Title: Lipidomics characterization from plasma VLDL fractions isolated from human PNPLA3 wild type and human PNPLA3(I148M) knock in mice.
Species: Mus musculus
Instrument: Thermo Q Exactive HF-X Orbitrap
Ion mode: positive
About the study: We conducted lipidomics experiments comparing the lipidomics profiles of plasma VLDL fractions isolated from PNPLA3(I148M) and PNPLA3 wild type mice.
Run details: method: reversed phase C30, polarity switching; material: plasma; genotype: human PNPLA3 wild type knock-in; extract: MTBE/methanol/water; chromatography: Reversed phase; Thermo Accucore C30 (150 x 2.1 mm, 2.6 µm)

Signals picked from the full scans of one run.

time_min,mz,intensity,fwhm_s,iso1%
11.98,668.6171,7.9e5,24,28
12.01,703.6555,1.6e6,21,23
12.17,685.6249,2.9e7,25,48
12.17,707.6068,1.6e7,30,48
12.17,665.6562,7.4e6,24,48
12.17,702.6518,4.3e6,26,-
12.17,773.6886,3.9e6,28,45
12.17,667.6139,1.5e6,24,-
12.17,703.5771,9.7e5,12,40
12.17,859.7622,5.8e5,29,54
12.18,806.5701,8.9e6,10,51
12.20,395.3507,4.7e5,13,-
12.21,376.3954,7.5e6,7,30
12.21,267.1063,5.0e6,11,9
12.21,225.0958,2.6e6,11,9
12.21,211.1166,1.1e6,11,-
12.23,253.0907,5.0e6,11,9
12.23,832.5861,1.0e6,8,59
12.23,209.1008,5.7e5,226,-
12.24,760.6293,4.1e6,5,45
12.24,521.5047,7.5e5,223,39
12.26,738.6477,9.0e7,8,45
12.26,737.6415,4.2e6,7,-
12.27,745.6966,6.6e5,26,46
12.29,369.3515,1.1e6,6,34
12.29,789.6832,9.0e5,15,48
12.30,570.5476,1.2e7,7,38
12.30,729.6623,2.3e6,16,53
12.30,745.6562,1.1e6,9,52
12.32,759.5881,1.7e7,7,44
12.32,742.5614,3.3e6,7,44
12.32,764.5435,1.6e6,7,46
12.32,725.6097,8.7e5,16,19
12.32,758.5820,8.6e5,8,-
12.32,569.5414,7.4e5,8,-
12.32,770.6904,6.5e5,19,43
12.33,830.6255,8.2e5,7,43
12.33,743.6780,7.2e5,16,-
12.34,679.5755,6.1e5,24,50
12.36,744.6722,6.6e5,31,-
12.42,610.1848,3.9e6,7,55
12.55,782.5703,6.6e6,12,51
12.63,355.2817,5.2e5,256,-
12.66,808.5858,8.9e5,12,54
12.79,758.5702,1.2e7,11,47
12.85,522.5977,7.2e6,6,41
12.88,784.5856,1.0e6,13,53
12.91,682.4873,7.3e5,22,-
12.91,801.4953,5.9e5,21,47
12.92,726.4631,8.2e5,23,49
12.94,723.5126,1.4e6,23,44
12.95,663.4543,8.2e6,22,46
12.95,680.4809,6.5e6,23,46
12.95,685.4361,2.7e6,22,-
13.06,686.4397,1.2e6,25,-
13.07,747.5234,1.1e6,24,67
13.10,707.4915,8.1e5,26,-
13.13,751.5183,3.5e6,25,56
13.14,753.6141,2.9e8,10,45
13.14,752.6082,1.9e7,10,-
13.14,775.5954,1.2e7,9,40
13.14,789.6832,1.4e6,10,44
13.14,773.6886,1.3e6,12,49
13.14,745.6574,1.2e6,11,55
13.14,764.6025,8.6e5,8,126
13.14,774.5907,8.4e5,7,-
13.14,751.5998,7.4e5,9,-
13.14,776.0980,7.3e5,7,-
13.16,729.6606,9.0e5,11,52
13.17,725.6083,9.9e5,19,-
13.17,843.5840,4.8e5,10,-
13.22,784.5861,9.7e5,12,44
13.23,723.6019,8.4e6,19,51
13.23,739.5733,5.1e5,17,-
13.47,711.5671,3.7e6,7,42
13.65,684.2040,2.1e7,6,64
13.66,536.6135,4.7e5,8,43
13.75,713.6563,1.5e6,14,49
13.75,736.6416,5.8e5,14,-
13.75,665.5820,5.2e5,18,-
13.79,735.6382,1.0e6,14,-
13.91,834.6020,1.3e6,13,-
13.96,835.6054,6.9e5,12,-
13.99,734.5703,5.9e5,13,48
14.11,760.5858,3.9e6,13,46
14.33,810.6016,4.0e6,11,-
14.37,811.6049,2.1e6,12,30
14.43,981.8605,5.6e5,9,53
14.45,983.8761,2.7e7,8,70
14.45,1005.8578,1.3e7,10,71
14.45,550.6290,9.2e6,7,40
14.45,1000.9026,2.0e6,9,69
14.45,1071.9399,1.9e6,9,81
14.45,1027.9137,8.6e5,8,83
14.45,1021.8319,6.3e5,10,69
14.45,1042.9261,6.2e5,10,91
14.46,1068.9433,4.9e5,8,54
14.50,963.9074,5.5e6,9,65
14.58,786.6016,4.5e6,12,44
14.84,227.0704,7.0e5,542,-
